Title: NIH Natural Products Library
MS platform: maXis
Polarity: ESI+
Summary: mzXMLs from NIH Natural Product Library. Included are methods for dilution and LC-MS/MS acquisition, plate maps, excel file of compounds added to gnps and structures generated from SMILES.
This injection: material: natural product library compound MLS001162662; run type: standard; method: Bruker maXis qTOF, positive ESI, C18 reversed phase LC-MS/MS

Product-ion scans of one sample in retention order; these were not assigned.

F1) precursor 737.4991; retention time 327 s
{"ions": [[124.082, 14], [313.102, 13], [320.937, 9], [347.857, 12], [359.015, 9], [443.739, 12], [457.733, 9], [473.148, 15], [496.749, 13], [547.572, 10], [555.049, 11], [716.104, 12], [735.514, 10], [737.503, 100]]}

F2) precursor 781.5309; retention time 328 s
{"ions": [[111.111, 30], [212.165, 30], [226.093, 40], [261.961, 31], [318.929, 44], [380.864, 31], [422.295, 34], [461.322, 31], [547.837, 29], [559.103, 29], [635.060, 43], [671.929, 30], [694.001, 56], [781.525, 100]]}

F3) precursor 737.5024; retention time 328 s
{"ions": [[98.980, 7], [166.093, 6], [200.138, 8], [242.924, 6], [329.197, 6], [373.916, 6], [408.946, 8], [419.000, 6], [444.850, 6], [452.879, 6], [531.838, 6], [714.092, 7], [734.430, 9], [737.503, 100]]}

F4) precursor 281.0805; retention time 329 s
{"ions": [[105.032, 100], [121.061, 34], [122.020, 36], [131.082, 40], [149.026, 17], [161.040, 33], [166.936, 17], [173.026, 17], [189.047, 22], [195.085, 22], [234.078, 32], [250.152, 17], [270.093, 24]]}

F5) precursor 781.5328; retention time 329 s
{"ions": [[107.973, 32], [173.096, 25], [183.064, 24], [408.982, 23], [463.903, 31], [471.180, 23], [520.870, 24], [578.714, 23], [631.924, 32], [682.230, 25], [693.961, 25], [701.158, 26], [778.897, 24], [781.535, 100]]}

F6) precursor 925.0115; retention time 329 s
{"ions": [[657.977, 5], [677.975, 11], [789.990, 15], [791.007, 4], [922.007, 100], [923.013, 45]]}

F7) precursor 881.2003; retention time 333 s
{"ions": [[99.929, 84], [107.967, 78], [262.086, 78], [267.127, 79], [321.243, 76], [350.118, 86], [352.902, 89], [383.128, 79], [428.077, 75], [434.088, 78], [434.112, 92], [662.290, 78], [710.023, 86], [864.182, 100]]}

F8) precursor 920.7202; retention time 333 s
{"ions": [[247.931, 16], [321.925, 28], [342.916, 14], [433.950, 16], [451.965, 14], [453.945, 19], [454.925, 14], [565.967, 56], [657.989, 20], [675.981, 16], [677.980, 81], [678.982, 21], [789.992, 100], [790.993, 30]]}

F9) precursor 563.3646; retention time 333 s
{"ions": [[173.081, 35], [177.110, 37], [213.114, 26], [244.138, 29], [283.241, 29], [330.195, 27], [330.889, 35], [342.190, 30], [503.836, 29], [532.788, 25], [549.240, 40], [556.743, 26], [559.169, 25], [563.369, 100]]}

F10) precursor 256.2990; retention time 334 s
{"ions": [[107.082, 47], [131.079, 35], [166.930, 30], [175.047, 33], [198.093, 42], [208.013, 33], [229.910, 31], [256.298, 100]]}

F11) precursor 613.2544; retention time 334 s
{"ions": [[101.954, 55], [120.012, 60], [120.078, 60], [189.055, 82], [217.055, 87], [229.056, 57], [245.045, 85], [264.292, 58], [301.135, 52], [302.096, 52], [326.966, 58], [420.177, 100], [498.503, 60], [578.872, 52]]}

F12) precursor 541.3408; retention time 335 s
{"ions": [[139.113, 60], [149.946, 56], [168.982, 60], [240.902, 49], [250.915, 56], [260.038, 51], [299.975, 48], [308.038, 52], [330.003, 68], [340.928, 48], [386.478, 47], [395.487, 100], [402.216, 49], [433.941, 54]]}

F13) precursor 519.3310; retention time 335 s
{"ions": [[167.147, 31], [209.904, 29], [283.077, 37], [353.130, 38], [395.487, 45], [395.989, 34], [413.935, 34], [433.195, 32], [444.125, 35], [459.310, 29], [516.830, 33], [517.296, 30], [517.332, 37], [519.335, 100]]}

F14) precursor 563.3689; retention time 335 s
{"ions": [[115.840, 46], [126.092, 44], [132.959, 51], [132.989, 37], [138.049, 38], [176.076, 56], [177.086, 44], [208.939, 42], [294.106, 40], [300.831, 37], [338.928, 40], [347.175, 39], [436.981, 40], [563.366, 100]]}

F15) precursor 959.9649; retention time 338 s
{"ions": [[133.985, 39], [207.993, 38], [376.943, 35], [415.030, 39], [568.930, 33], [677.715, 32], [678.969, 41], [686.719, 31], [745.931, 31], [791.989, 56], [806.540, 33], [825.947, 32], [856.862, 34], [957.964, 100]]}

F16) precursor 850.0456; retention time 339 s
{"ions": [[165.102, 25], [208.924, 24], [242.924, 23], [299.931, 25], [328.137, 22], [415.800, 23], [491.961, 22], [506.489, 26], [507.018, 22], [531.315, 24], [557.984, 21], [584.984, 23], [808.003, 100], [809.009, 77]]}

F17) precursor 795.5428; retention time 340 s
{"ions": [[295.857, 4], [365.113, 6], [381.198, 5], [437.826, 5], [465.748, 6], [536.143, 4], [552.001, 5], [579.859, 6], [588.793, 4], [624.999, 5], [689.413, 4], [700.573, 4], [794.018, 5], [795.539, 100]]}

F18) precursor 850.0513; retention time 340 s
{"ions": [[175.095, 33], [251.928, 34], [384.259, 33], [418.023, 36], [431.932, 32], [507.063, 29], [543.950, 29], [635.959, 33], [675.967, 37], [678.658, 42], [788.028, 35], [808.003, 100], [808.401, 30], [809.013, 35]]}

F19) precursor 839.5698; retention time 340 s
{"ions": [[113.087, 21], [202.944, 21], [260.019, 24], [361.108, 27], [380.045, 30], [386.059, 27], [433.037, 23], [446.965, 29], [477.910, 24], [515.921, 28], [516.762, 26], [600.895, 22], [742.961, 24], [839.575, 100]]}

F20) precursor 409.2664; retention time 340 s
{"ions": [[146.023, 75], [157.020, 90], [183.085, 71], [247.083, 73], [251.180, 71], [279.057, 79], [294.871, 100], [300.200, 60], [317.151, 63], [325.794, 69], [327.222, 77], [335.019, 85], [350.871, 63], [409.265, 71]]}

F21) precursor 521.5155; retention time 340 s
{"ions": [[210.952, 62], [235.918, 68], [236.952, 100], [259.124, 55], [265.069, 57], [329.971, 62], [338.987, 55], [369.936, 71], [383.830, 52], [407.132, 59], [438.734, 56], [454.927, 65], [479.133, 55], [519.337, 62]]}

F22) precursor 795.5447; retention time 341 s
{"ions": [[237.075, 3], [251.189, 2], [282.040, 2], [370.223, 3], [389.238, 2], [393.079, 2], [485.309, 2], [497.206, 2], [583.190, 3], [615.507, 2], [641.366, 3], [715.950, 3], [759.852, 3], [795.544, 100]]}

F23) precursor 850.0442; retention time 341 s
{"ions": [[179.094, 33], [239.117, 25], [245.066, 25], [269.933, 25], [320.876, 35], [438.151, 24], [479.996, 25], [543.961, 49], [635.959, 29], [655.993, 25], [706.343, 25], [808.000, 100], [808.970, 51], [813.031, 25]]}

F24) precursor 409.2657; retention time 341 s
{"ions": [[96.998, 59], [117.035, 91], [125.057, 82], [133.026, 89], [149.809, 57], [166.168, 64], [196.003, 98], [201.040, 88], [210.117, 70], [238.032, 100], [293.090, 86], [323.925, 62], [331.136, 91], [363.214, 55]]}

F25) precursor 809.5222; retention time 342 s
{"ions": [[222.047, 20], [259.134, 22], [296.100, 23], [343.148, 21], [398.178, 30], [450.544, 25], [592.876, 23], [684.858, 22], [719.469, 24], [735.061, 28], [737.500, 60], [741.730, 20], [761.103, 20], [809.512, 100]]}

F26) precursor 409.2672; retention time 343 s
{"ions": [[158.049, 96], [186.095, 65], [187.913, 71], [191.065, 88], [238.044, 71], [279.166, 67], [324.330, 67], [332.786, 77], [342.201, 69], [345.205, 67], [349.189, 73], [353.171, 94], [365.276, 73], [409.267, 100]]}

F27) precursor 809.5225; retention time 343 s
{"ions": [[132.985, 24], [229.108, 27], [241.929, 23], [288.038, 29], [328.865, 23], [389.300, 24], [396.679, 42], [419.694, 24], [481.829, 23], [546.953, 25], [713.146, 24], [738.505, 46], [744.948, 24], [809.513, 100]]}

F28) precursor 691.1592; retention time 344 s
{"ions": [[225.044, 24], [227.061, 17], [306.864, 20], [343.146, 21], [364.121, 18], [377.129, 21], [435.169, 23], [547.921, 18], [566.602, 21], [589.919, 23], [624.710, 20], [627.046, 20], [689.515, 32], [691.159, 100]]}

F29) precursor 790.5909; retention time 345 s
{"ions": [[99.075, 76], [157.127, 98], [216.178, 85], [241.276, 76], [264.095, 80], [273.930, 67], [289.970, 69], [445.123, 76], [496.093, 76], [543.170, 71], [629.400, 71], [696.044, 100], [701.759, 87], [729.110, 85]]}

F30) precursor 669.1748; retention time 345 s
{"ions": [[146.060, 14], [153.013, 9], [160.077, 10], [165.014, 9], [193.014, 100], [194.013, 14], [214.050, 11], [221.083, 8], [242.045, 26], [249.075, 33], [250.081, 10], [284.057, 16], [348.015, 16], [404.081, 9]]}

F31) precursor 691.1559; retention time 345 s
{"ions": [[146.091, 13], [226.962, 16], [242.059, 16], [249.080, 16], [357.143, 14], [365.132, 14], [371.165, 14], [387.167, 18], [414.827, 17], [511.946, 17], [571.311, 14], [687.444, 14], [688.441, 13], [691.157, 100]]}

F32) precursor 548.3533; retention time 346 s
{"ions": [[107.084, 29], [107.967, 24], [117.088, 25], [173.099, 31], [184.026, 27], [229.922, 29], [232.980, 26], [241.122, 31], [321.868, 28], [355.130, 25], [395.470, 26], [471.652, 32], [545.409, 24], [548.351, 100]]}

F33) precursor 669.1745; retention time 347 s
{"ions": [[146.061, 30], [153.021, 24], [166.029, 22], [192.027, 40], [193.013, 100], [194.019, 27], [216.076, 26], [247.085, 45], [248.096, 35], [249.073, 56], [284.058, 38], [348.022, 58], [651.167, 34], [654.156, 23]]}

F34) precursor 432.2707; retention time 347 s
{"ions": [[136.923, 93], [161.076, 100], [198.915, 54], [216.958, 100], [257.056, 82], [305.110, 82], [307.112, 50], [369.147, 70], [369.174, 38], [385.211, 16], [386.819, 48], [404.939, 38], [408.109, 30], [423.171, 54]]}

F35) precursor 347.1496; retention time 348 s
{"ions": [[135.047, 15], [157.015, 19], [160.057, 17], [176.044, 19], [177.053, 31], [177.940, 18], [178.913, 15], [187.037, 24], [189.057, 19], [194.235, 13], [235.062, 33], [263.053, 76], [291.088, 100], [292.091, 31]]}

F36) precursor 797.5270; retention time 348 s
{"ions": [[192.969, 12], [292.052, 16], [307.157, 13], [357.968, 13], [383.939, 14], [416.194, 16], [421.110, 17], [460.958, 13], [468.962, 14], [643.505, 14], [739.855, 14], [794.537, 18], [795.544, 42], [797.516, 100]]}

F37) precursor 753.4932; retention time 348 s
{"ions": [[126.061, 15], [256.265, 12], [258.286, 13], [311.126, 12], [329.226, 15], [338.987, 16], [376.870, 12], [388.884, 13], [494.799, 16], [539.198, 13], [583.151, 12], [615.359, 16], [667.808, 18], [753.495, 100]]}

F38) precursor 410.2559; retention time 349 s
{"ions": [[132.987, 62], [133.065, 72], [141.047, 64], [145.137, 76], [216.960, 100], [237.915, 84], [259.028, 72], [277.135, 84], [299.149, 71], [345.068, 67], [365.090, 97], [366.140, 69], [369.147, 78], [391.140, 69]]}

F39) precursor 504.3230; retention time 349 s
{"ions": [[117.086, 36], [135.107, 32], [157.082, 35], [167.039, 30], [181.087, 38], [190.047, 34], [213.120, 29], [214.042, 32], [228.987, 30], [265.900, 27], [291.912, 29], [348.091, 28], [399.140, 34], [504.324, 100]]}

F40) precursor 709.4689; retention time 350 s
{"ions": [[130.049, 11], [216.922, 12], [221.143, 15], [233.168, 13], [338.895, 11], [357.877, 13], [405.023, 17], [417.848, 11], [569.814, 15], [580.707, 12], [683.421, 15], [705.930, 11], [707.492, 25], [709.469, 100]]}

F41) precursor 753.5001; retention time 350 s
{"ions": [[125.021, 21], [225.115, 25], [248.879, 19], [261.028, 19], [302.103, 26], [313.084, 19], [429.751, 24], [453.888, 27], [528.410, 19], [530.237, 19], [633.972, 19], [657.413, 27], [683.437, 23], [753.499, 100]]}

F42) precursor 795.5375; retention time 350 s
{"ions": [[233.181, 17], [250.184, 22], [291.977, 18], [328.010, 17], [355.896, 22], [379.071, 21], [453.061, 17], [469.864, 18], [531.177, 31], [591.670, 19], [701.042, 17], [732.408, 18], [793.526, 100], [795.527, 84]]}

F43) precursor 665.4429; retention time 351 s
{"ions": [[213.099, 12], [238.063, 12], [266.958, 15], [282.090, 15], [314.046, 12], [315.162, 11], [361.175, 13], [417.116, 13], [481.283, 13], [523.016, 14], [535.387, 13], [618.745, 11], [658.909, 16], [665.449, 100]]}

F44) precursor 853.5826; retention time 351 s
{"ions": [[162.052, 14], [226.887, 15], [345.796, 17], [485.975, 14], [508.296, 13], [560.733, 13], [571.820, 12], [582.771, 13], [606.950, 20], [628.068, 12], [696.328, 12], [776.117, 14], [807.990, 29], [853.582, 100]]}

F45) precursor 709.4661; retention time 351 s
{"ions": [[245.128, 21], [263.090, 24], [290.164, 19], [310.978, 20], [316.148, 22], [325.894, 29], [357.147, 20], [367.932, 22], [396.956, 22], [503.322, 22], [626.796, 27], [707.253, 31], [707.457, 26], [709.471, 100]]}

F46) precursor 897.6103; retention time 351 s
{"ions": [[229.111, 15], [250.136, 16], [265.134, 17], [271.898, 19], [283.104, 15], [360.896, 16], [479.900, 17], [548.947, 24], [596.837, 14], [633.912, 17], [677.487, 15], [774.044, 15], [895.519, 15], [897.619, 100]]}

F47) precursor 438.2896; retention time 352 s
{"ions": [[133.872, 58], [146.975, 75], [171.062, 100], [174.145, 68], [179.180, 83], [217.057, 75], [242.924, 68], [260.999, 66], [265.964, 93], [290.136, 58], [366.144, 86], [400.401, 92], [422.303, 78], [438.291, 69]]}

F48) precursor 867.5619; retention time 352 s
{"ions": [[189.033, 46], [280.072, 31], [387.163, 32], [447.268, 40], [483.027, 30], [510.515, 31], [563.385, 32], [577.383, 36], [578.733, 36], [693.454, 30], [694.449, 39], [795.634, 29], [835.711, 29], [867.567, 100]]}

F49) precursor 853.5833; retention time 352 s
{"ions": [[220.975, 4], [310.929, 4], [343.132, 4], [382.011, 5], [385.262, 4], [438.480, 4], [458.867, 5], [513.162, 4], [665.860, 6], [807.997, 11], [822.998, 5], [850.018, 4], [852.015, 4], [853.582, 100]]}

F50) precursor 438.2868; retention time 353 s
{"ions": [[163.034, 40], [174.080, 40], [182.074, 48], [196.212, 46], [240.072, 41], [258.717, 59], [288.106, 42], [303.207, 39], [308.159, 47], [343.841, 46], [357.173, 42], [390.259, 41], [403.178, 40], [438.281, 100]]}

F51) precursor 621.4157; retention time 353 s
{"ions": [[111.046, 18], [201.935, 14], [231.022, 17], [246.877, 16], [269.934, 17], [289.117, 16], [368.425, 17], [436.677, 16], [436.964, 13], [473.183, 16], [493.352, 18], [509.171, 14], [592.508, 13], [621.413, 100]]}

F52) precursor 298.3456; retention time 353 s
{"ions": [[102.919, 71], [135.899, 71], [156.081, 67], [158.186, 62], [159.194, 20], [178.996, 64], [191.072, 26], [211.070, 56], [240.063, 20], [240.106, 8], [279.090, 85], [283.764, 100], [284.140, 66]]}

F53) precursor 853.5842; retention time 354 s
{"ions": [[144.070, 3], [163.039, 3], [209.080, 3], [226.956, 3], [358.197, 3], [451.949, 4], [572.182, 4], [582.329, 2], [603.014, 3], [614.337, 4], [708.847, 3], [779.859, 3], [808.010, 4], [853.584, 100]]}

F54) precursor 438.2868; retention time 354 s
{"ions": [[132.978, 58], [163.036, 100], [204.088, 53], [250.118, 53], [255.104, 88], [269.081, 54], [270.087, 54], [278.153, 60], [299.090, 54], [311.175, 56], [327.239, 62], [340.249, 57], [399.152, 72], [438.284, 54]]}

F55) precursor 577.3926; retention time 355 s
{"ions": [[107.076, 67], [123.960, 76], [185.186, 73], [204.059, 84], [240.918, 71], [241.075, 91], [277.052, 87], [306.216, 98], [315.155, 82], [334.902, 67], [334.982, 82], [429.054, 100], [458.176, 76], [487.881, 89]]}

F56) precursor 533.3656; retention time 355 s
{"ions": [[153.008, 25], [180.081, 13], [204.031, 13], [241.085, 18], [270.122, 13], [273.914, 13], [295.227, 13], [339.035, 16], [432.160, 16], [483.381, 17], [487.327, 14], [526.714, 14], [531.782, 20], [533.367, 100]]}

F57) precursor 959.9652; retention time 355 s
{"ions": [[102.899, 46], [107.969, 42], [226.953, 55], [297.083, 44], [304.692, 53], [422.933, 56], [504.260, 55], [577.847, 57], [624.785, 44], [626.986, 45], [657.867, 49], [761.454, 44], [805.697, 45], [957.988, 100]]}

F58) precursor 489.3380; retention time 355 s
{"ions": [[107.969, 50], [177.110, 27], [199.097, 29], [220.931, 25], [245.085, 26], [251.082, 30], [337.179, 37], [365.150, 25], [381.146, 25], [383.178, 26], [399.148, 31], [417.258, 32], [419.172, 26], [489.336, 100]]}

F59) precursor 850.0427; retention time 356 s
{"ions": [[117.091, 41], [175.129, 53], [175.994, 30], [185.954, 41], [243.936, 30], [300.110, 39], [400.206, 30], [451.977, 30], [452.938, 38], [635.973, 30], [675.960, 43], [807.914, 32], [808.002, 100], [846.512, 31]]}

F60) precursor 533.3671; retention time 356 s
{"ions": [[109.099, 89], [163.034, 68], [175.032, 58], [175.108, 53], [215.117, 74], [267.114, 83], [270.034, 57], [273.028, 77], [313.204, 53], [353.115, 85], [359.102, 74], [365.211, 64], [471.915, 57], [531.369, 100]]}

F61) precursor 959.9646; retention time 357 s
{"ions": [[107.969, 42], [130.104, 76], [217.045, 40], [226.956, 34], [234.928, 50], [301.048, 37], [348.125, 44], [397.174, 36], [419.889, 38], [440.261, 41], [442.478, 45], [551.776, 40], [679.203, 40], [957.964, 100]]}

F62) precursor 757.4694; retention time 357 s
{"ions": [[168.893, 6], [200.073, 6], [240.109, 6], [246.095, 6], [279.226, 6], [347.998, 8], [373.166, 6], [378.130, 7], [391.176, 7], [577.259, 6], [595.049, 6], [605.019, 6], [700.336, 6], [757.468, 100]]}

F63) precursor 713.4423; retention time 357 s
{"ions": [[116.944, 3], [147.009, 4], [155.070, 3], [233.098, 4], [303.145, 6], [331.165, 3], [397.237, 3], [463.213, 4], [479.189, 4], [479.281, 4], [499.743, 3], [592.852, 3], [711.212, 4], [713.445, 100]]}

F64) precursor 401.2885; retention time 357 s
{"ions": [[158.923, 12], [166.923, 24], [211.067, 17], [218.070, 12], [228.957, 15], [281.135, 13], [283.263, 61], [295.090, 12], [296.291, 26], [300.151, 14], [313.190, 13], [337.139, 17], [376.213, 14], [401.288, 100]]}

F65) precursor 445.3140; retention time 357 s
{"ions": [[126.985, 27], [140.919, 38], [164.928, 42], [215.091, 38], [251.085, 37], [255.116, 29], [280.082, 27], [316.131, 29], [334.961, 43], [358.242, 30], [365.124, 37], [369.828, 37], [419.184, 36], [445.316, 100]]}

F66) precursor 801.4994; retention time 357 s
{"ions": [[101.064, 41], [147.103, 46], [166.915, 46], [175.952, 38], [260.950, 34], [266.143, 39], [305.979, 44], [369.143, 32], [426.946, 35], [488.880, 33], [509.068, 38], [635.070, 43], [762.426, 36], [801.487, 100]]}

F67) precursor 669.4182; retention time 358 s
{"ions": [[141.049, 4], [155.073, 4], [169.090, 3], [199.091, 4], [218.088, 4], [227.133, 6], [237.014, 4], [331.174, 7], [375.202, 4], [435.221, 5], [463.256, 5], [533.703, 4], [645.703, 5], [669.419, 100]]}

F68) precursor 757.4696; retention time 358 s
{"ions": [[156.073, 36], [175.134, 30], [275.943, 29], [311.663, 23], [371.165, 24], [384.024, 24], [391.006, 22], [418.895, 25], [509.288, 22], [512.946, 25], [534.360, 24], [603.659, 23], [669.445, 22], [757.468, 100]]}

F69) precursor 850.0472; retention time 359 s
{"ions": [[115.039, 31], [193.050, 26], [195.063, 28], [200.081, 28], [299.938, 33], [368.241, 28], [451.941, 30], [456.010, 32], [523.963, 29], [563.980, 27], [696.113, 31], [710.411, 27], [808.008, 100], [810.274, 29]]}

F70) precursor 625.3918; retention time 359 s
{"ions": [[111.040, 4], [153.913, 4], [156.074, 5], [199.102, 7], [244.123, 4], [262.114, 4], [272.177, 4], [287.143, 4], [326.977, 4], [375.192, 12], [391.212, 6], [487.666, 4], [513.268, 4], [625.392, 100]]}

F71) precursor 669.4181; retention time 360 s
{"ions": [[122.070, 8], [171.065, 8], [197.038, 8], [199.101, 8], [215.092, 12], [259.119, 8], [271.160, 10], [391.187, 10], [423.035, 8], [480.170, 9], [528.629, 9], [641.371, 9], [647.636, 8], [669.414, 100]]}

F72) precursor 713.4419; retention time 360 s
{"ions": [[184.183, 15], [215.091, 14], [225.136, 28], [229.108, 18], [230.115, 14], [237.109, 16], [239.080, 17], [395.993, 15], [405.031, 19], [500.228, 18], [667.901, 14], [699.230, 16], [711.451, 21], [713.444, 100]]}

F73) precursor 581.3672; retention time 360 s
{"ions": [[142.056, 8], [143.066, 7], [155.064, 13], [156.068, 8], [170.090, 7], [173.081, 10], [200.101, 9], [230.118, 7], [244.117, 13], [271.164, 11], [347.151, 7], [385.063, 8], [549.339, 7], [581.368, 100]]}

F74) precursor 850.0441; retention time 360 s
{"ions": [[167.937, 15], [271.006, 15], [319.930, 14], [327.938, 14], [364.189, 17], [378.909, 14], [392.247, 18], [419.975, 14], [445.741, 15], [543.965, 15], [599.349, 16], [677.010, 21], [807.998, 100], [809.020, 22]]}

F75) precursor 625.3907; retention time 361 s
{"ions": [[133.092, 9], [141.056, 9], [155.069, 8], [171.057, 10], [214.106, 13], [261.945, 9], [267.108, 11], [281.078, 8], [287.143, 18], [303.145, 9], [316.180, 8], [325.029, 9], [598.589, 11], [625.390, 100]]}

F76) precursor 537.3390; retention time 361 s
{"ions": [[156.076, 12], [186.084, 8], [199.097, 6], [232.091, 6], [250.915, 7], [278.087, 8], [362.755, 7], [377.082, 7], [425.214, 6], [433.472, 6], [453.214, 8], [467.051, 6], [467.270, 7], [537.338, 100]]}

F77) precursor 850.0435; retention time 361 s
{"ions": [[256.969, 17], [288.018, 17], [319.929, 25], [339.141, 15], [376.240, 17], [393.182, 16], [455.411, 15], [477.109, 17], [481.886, 15], [523.981, 19], [635.956, 19], [677.005, 15], [808.010, 100], [809.017, 34]]}

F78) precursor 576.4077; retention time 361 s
{"ions": [[107.967, 87], [121.065, 94], [133.089, 100], [135.084, 79], [137.034, 75], [145.022, 77], [193.050, 67], [259.089, 96], [269.096, 87], [295.186, 81], [373.158, 79], [445.140, 73], [573.344, 94], [573.854, 92]]}

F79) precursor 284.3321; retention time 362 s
{"ions": [[113.963, 26], [128.105, 19], [170.046, 19], [171.117, 24], [269.034, 29], [269.080, 32], [284.333, 100]]}

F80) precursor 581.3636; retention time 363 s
{"ions": [[155.069, 12], [167.080, 11], [199.094, 10], [249.114, 13], [303.148, 11], [331.178, 16], [334.389, 11], [446.948, 14], [454.524, 12], [509.279, 11], [561.973, 16], [562.360, 13], [578.401, 10], [581.363, 100]]}

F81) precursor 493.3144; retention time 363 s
{"ions": [[130.024, 9], [155.069, 9], [157.025, 9], [163.108, 8], [195.096, 8], [255.972, 9], [259.116, 14], [357.215, 9], [365.143, 13], [377.713, 9], [387.153, 15], [447.748, 9], [491.286, 8], [493.315, 100]]}

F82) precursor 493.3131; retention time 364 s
{"ions": [[112.048, 23], [122.099, 20], [133.091, 18], [148.844, 20], [171.056, 24], [200.101, 16], [203.043, 17], [211.056, 19], [222.976, 16], [295.210, 19], [355.682, 19], [383.158, 17], [401.150, 21], [493.313, 100]]}

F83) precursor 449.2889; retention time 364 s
{"ions": [[111.041, 13], [127.032, 14], [192.019, 14], [273.005, 17], [295.025, 13], [305.089, 15], [328.147, 14], [332.223, 13], [351.173, 15], [352.132, 13], [366.141, 21], [369.138, 15], [387.131, 13], [449.285, 100]]}

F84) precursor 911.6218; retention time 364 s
{"ions": [[134.998, 6], [181.942, 6], [249.045, 6], [357.151, 16], [373.135, 7], [398.063, 6], [442.913, 9], [552.347, 6], [561.218, 6], [651.852, 7], [822.564, 7], [850.894, 6], [909.570, 6], [911.624, 100]]}

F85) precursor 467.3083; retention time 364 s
{"ions": [[109.968, 27], [215.132, 30], [220.029, 27], [223.128, 29], [245.078, 27], [271.990, 27], [273.933, 27], [368.142, 27], [397.210, 32], [399.291, 29], [401.186, 32], [406.157, 28], [419.172, 29], [467.308, 100]]}

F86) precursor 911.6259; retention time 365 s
{"ions": [[221.937, 7], [350.934, 5], [357.158, 5], [371.169, 5], [371.246, 6], [389.229, 5], [670.506, 5], [717.308, 5], [739.969, 5], [785.298, 5], [787.419, 6], [908.280, 5], [908.646, 5], [911.626, 100]]}

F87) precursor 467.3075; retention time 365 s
{"ions": [[160.079, 59], [174.085, 52], [190.053, 51], [234.072, 66], [273.950, 63], [358.126, 52], [383.157, 54], [387.163, 51], [401.167, 72], [402.176, 55], [419.187, 71], [421.171, 56], [465.266, 54], [467.314, 100]]}

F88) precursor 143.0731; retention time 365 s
{"ions": [[101.890, 15], [114.928, 15], [114.998, 13], [115.055, 100], [115.094, 19], [116.052, 19], [116.065, 44], [116.937, 9], [117.067, 9], [126.045, 15], [127.055, 15], [143.070, 25]]}

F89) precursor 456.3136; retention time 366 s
{"ions": [[170.093, 43], [205.090, 45], [220.107, 100], [221.123, 35], [290.876, 37], [325.050, 42], [351.206, 39], [371.188, 37], [372.161, 40], [387.171, 34], [392.811, 34], [409.155, 34], [447.196, 56], [447.305, 45]]}

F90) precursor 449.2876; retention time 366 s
{"ions": [[124.048, 47], [231.064, 45], [236.992, 52], [245.128, 48], [265.225, 46], [289.733, 44], [351.133, 100], [365.146, 80], [368.131, 44], [383.152, 48], [401.162, 47], [419.178, 47], [423.158, 46], [437.200, 49]]}

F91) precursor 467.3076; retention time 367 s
{"ions": [[137.118, 20], [205.061, 18], [220.106, 23], [236.986, 29], [255.001, 29], [289.019, 18], [383.143, 40], [383.169, 40], [405.211, 17], [419.188, 22], [437.199, 19], [438.797, 19], [462.943, 22], [467.313, 100]]}
